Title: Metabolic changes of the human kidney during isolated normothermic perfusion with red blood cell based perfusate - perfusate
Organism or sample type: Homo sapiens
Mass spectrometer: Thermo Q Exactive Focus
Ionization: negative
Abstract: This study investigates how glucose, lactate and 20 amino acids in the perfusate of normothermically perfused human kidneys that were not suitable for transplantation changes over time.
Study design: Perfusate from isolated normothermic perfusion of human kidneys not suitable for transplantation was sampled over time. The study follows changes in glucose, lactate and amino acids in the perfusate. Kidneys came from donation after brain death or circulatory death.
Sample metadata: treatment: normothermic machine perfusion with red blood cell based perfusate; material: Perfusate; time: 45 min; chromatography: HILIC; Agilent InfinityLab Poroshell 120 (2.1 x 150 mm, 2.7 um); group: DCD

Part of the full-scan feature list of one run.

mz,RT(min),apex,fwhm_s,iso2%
219.175,12.27,4.8e4,6,-
207.014,12.27,3.9e4,2,-
372.879,12.27,3.3e4,3,-
385.058,12.27,3.2e4,2,-
160.949,12.27,1.3e5,16,-
250.868,12.27,1.3e5,13,-
346.856,12.27,1.2e5,11,-
352.944,12.27,3.9e4,11,-
350.746,12.28,4.2e4,3,-
174.909,12.29,9.0e4,4,-
168.050,12.29,6.9e4,5,-
160.968,12.29,5.0e4,2,-
157.044,12.29,5.9e4,2,-
119.070,12.29,4.3e4,3,-
427.835,12.29,4.2e4,10,-
678.707,12.29,3.8e4,9,-
229.001,12.29,3.7e4,6,-
236.971,12.29,3.7e4,7,-
83.033,12.29,3.5e4,2,-
384.056,12.30,2.0e5,16,-
139.975,12.30,1.3e5,14,-
342.316,12.30,7.0e4,10,-
343.820,12.30,6.2e4,8,-
171.006,12.30,4.9e4,5,-
196.895,12.30,4.3e4,3,-
128.951,12.30,4.2e4,12,-
482.033,12.30,4.1e4,10,-
212.957,12.30,1.3e5,12,-
624.777,12.30,6.6e4,6,-
310.934,12.30,4.9e4,8,-
185.155,12.30,4.9e4,2,-
172.089,12.30,3.6e4,3,-
125.900,12.30,3.3e4,2,-
399.837,12.30,3.2e4,8,-
115.007,12.31,2.9e5,2,-
182.997,12.31,4.4e4,3,-
662.732,12.31,3.8e4,4,-
258.944,12.31,3.3e4,5,-
138.013,12.32,1.4e5,49,-
175.007,12.32,8.2e4,7,-
174.012,12.32,6.9e4,16,-
344.319,12.32,6.3e4,11,-
141.063,12.32,6.1e4,3,-
274.938,12.32,4.6e4,18,-
220.887,12.32,5.0e4,4,-
79.957,12.32,4.0e4,3,-
207.014,12.33,6.3e4,4,-
125.900,12.33,4.6e4,6,-
546.791,12.33,4.1e4,4,-
113.024,12.33,3.2e4,15,-
287.397,12.33,6.6e4,7,-
334.850,12.33,3.9e4,6,-
646.759,12.34,8.2e4,3,-
762.783,12.34,4.4e4,4,-
156.895,12.34,4.3e4,1,-
76.970,12.34,3.5e4,7,-
684.715,12.34,3.3e4,4,-
586.822,12.34,2.3e5,6,-
289.076,12.34,1.6e5,3,-
236.918,12.34,7.2e4,6,-
214.940,12.34,5.5e4,3,-
224.096,12.34,5.3e4,12,-
135.045,12.34,4.3e4,3,-
521.980,12.34,4.3e4,6,-
122.033,12.34,4.2e4,8,-
149.009,12.35,8.6e4,4,-
76.979,12.35,7.1e4,3,-
450.813,12.35,5.1e4,5,-
315.041,12.35,2.0e5,2,-
332.871,12.35,1.7e5,6,-
174.900,12.35,1.0e5,6,-
190.035,12.35,9.3e4,2,-
103.004,12.35,7.9e4,30,-
411.862,12.35,6.0e4,6,-
209.030,12.35,4.6e4,4,-
245.015,12.35,4.0e4,8,-
159.030,12.35,3.5e4,1,-
270.062,12.35,3.5e4,3,-
140.971,12.36,2.8e5,1,-
133.014,12.36,2.4e5,5,-
392.892,12.36,2.2e5,6,-
177.040,12.36,1.7e5,4,-
205.035,12.36,1.6e5,5,-
608.803,12.36,1.4e5,6,-
296.895,12.36,1.3e5,8,-
163.024,12.36,1.3e5,3,-
330.882,12.36,1.3e5,6,-
630.785,12.36,1.2e5,6,-
336.971,12.36,1.2e5,5,-
240.973,12.36,1.1e5,8,-
158.046,12.36,6.9e4,12,-
659.986,12.36,5.2e4,5,-
205.071,12.36,4.4e4,2,-
88.012,12.36,3.4e4,2,-
234.894,12.36,2.3e5,7,-
162.041,12.36,1.7e5,2,-
414.874,12.36,1.3e5,3,-
412.856,12.36,1.1e5,5,-
358.106,12.36,8.2e4,3,-
247.990,12.36,8.1e4,1,-
189.077,12.36,7.3e4,5,-
668.740,12.36,6.0e4,4,-
98.967,12.36,5.4e4,10,-
290.861,12.36,4.4e4,5,-
145.051,12.36,3.8e4,3,-
746.809,12.36,3.4e4,2,-
486.021,12.36,3.3e4,4,-
161.045,12.37,2.5e5,6,-
128.035,12.37,1.5e5,20,-
252.905,12.37,1.1e5,6,-
204.913,12.37,1.1e5,6,-
466.059,12.37,8.7e4,10,-
280.900,12.37,8.6e4,6,-
308.060,12.37,8.4e4,7,-
186.077,12.37,7.6e4,13,-
180.952,12.37,7.2e4,8,-
191.056,12.37,6.8e4,4,-
376.963,12.37,6.6e4,5,-
184.994,12.37,6.5e4,7,-
434.839,12.37,5.7e4,4,-
272.063,12.37,5.4e4,4,-
132.030,12.37,5.1e4,4,-
360.932,12.37,5.0e4,3,-
144.975,12.38,2.2e5,4,-
157.050,12.38,9.9e4,19,-
530.817,12.38,9.4e4,6,-
76.979,12.38,8.6e4,13,-
474.896,12.38,7.7e4,5,-
418.974,12.38,5.4e4,6,-
156.012,12.38,4.7e4,12,-
162.894,12.38,4.6e4,3,-
253.217,12.38,3.7e4,9,-
374.907,12.38,1.5e5,7,-
318.876,12.38,1.2e5,8,-
454.822,12.38,6.6e4,6,-
605.956,12.38,4.6e4,5,-
443.831,12.38,3.4e4,2,-
195.051,12.39,2.0e5,7,-
582.001,12.39,6.0e4,6,-
603.982,12.39,5.4e4,2,-
318.895,12.39,5.0e4,6,-
314.889,12.39,4.2e4,4,-
175.020,12.39,3.1e5,3,-
274.887,12.39,2.8e5,5,-
220.944,12.39,2.7e5,7,-
395.888,12.39,1.1e5,12,-
134.973,12.39,8.1e4,6,-
340.858,12.39,7.2e4,6,-
378.916,12.39,6.3e4,7,-
135.045,12.39,5.9e4,3,-
528.827,12.39,4.2e4,6,-
256.905,12.39,3.8e4,3,-
570.848,12.40,2.7e5,7,-
592.830,12.40,2.2e5,12,-
373.906,12.40,1.4e5,8,-
147.066,12.40,1.2e5,24,-
424.853,12.40,1.1e5,5,-
400.880,12.40,8.7e4,5,-
198.981,12.40,5.2e4,8,-
681.968,12.40,5.0e4,6,-
296.920,12.40,4.4e4,6,-
286.916,12.40,8.1e4,8,-
377.922,12.40,6.8e4,6,-
361.992,12.40,5.4e4,2,-
141.055,12.40,4.7e4,2,-
248.973,12.40,3.8e4,3,-
378.898,12.41,1.4e5,6,-
293.176,12.41,4.4e4,2,-
76.970,12.41,3.5e4,2,-
114.980,12.41,1.1e5,4,-
596.845,12.41,8.8e4,9,-
168.980,12.41,6.2e4,28,-
422.861,12.41,5.8e4,3,-
496.877,12.41,5.6e4,4,-
734.766,12.41,3.7e4,3,-
274.916,12.42,1.9e5,18,-
240.992,12.42,1.3e5,8,-
652.766,12.42,1.2e5,6,-
141.051,12.42,9.8e4,3,-
248.057,12.42,7.5e4,9,-
264.953,12.42,6.8e4,3,-
368.919,12.42,6.8e4,3,-
306.981,12.42,4.6e4,4,-
244.906,12.42,4.5e4,3,-
703.950,12.42,3.4e4,3,-
302.947,12.42,1.4e5,11,-
239.997,12.42,1.2e5,7,-
356.889,12.42,1.0e5,6,-
139.081,12.42,5.9e4,6,-
618.827,12.42,5.3e4,6,-
466.954,12.42,5.1e4,5,-
306.902,12.43,2.4e5,10,-
614.812,12.43,2.3e5,18,-
540.924,12.43,1.6e5,5,-
384.950,12.43,9.7e4,6,-
536.825,12.43,8.4e4,6,-
168.050,12.43,7.1e4,7,-
177.983,12.43,4.1e4,2,-
480.904,12.44,2.3e5,9,-
426.961,12.44,1.6e5,9,-
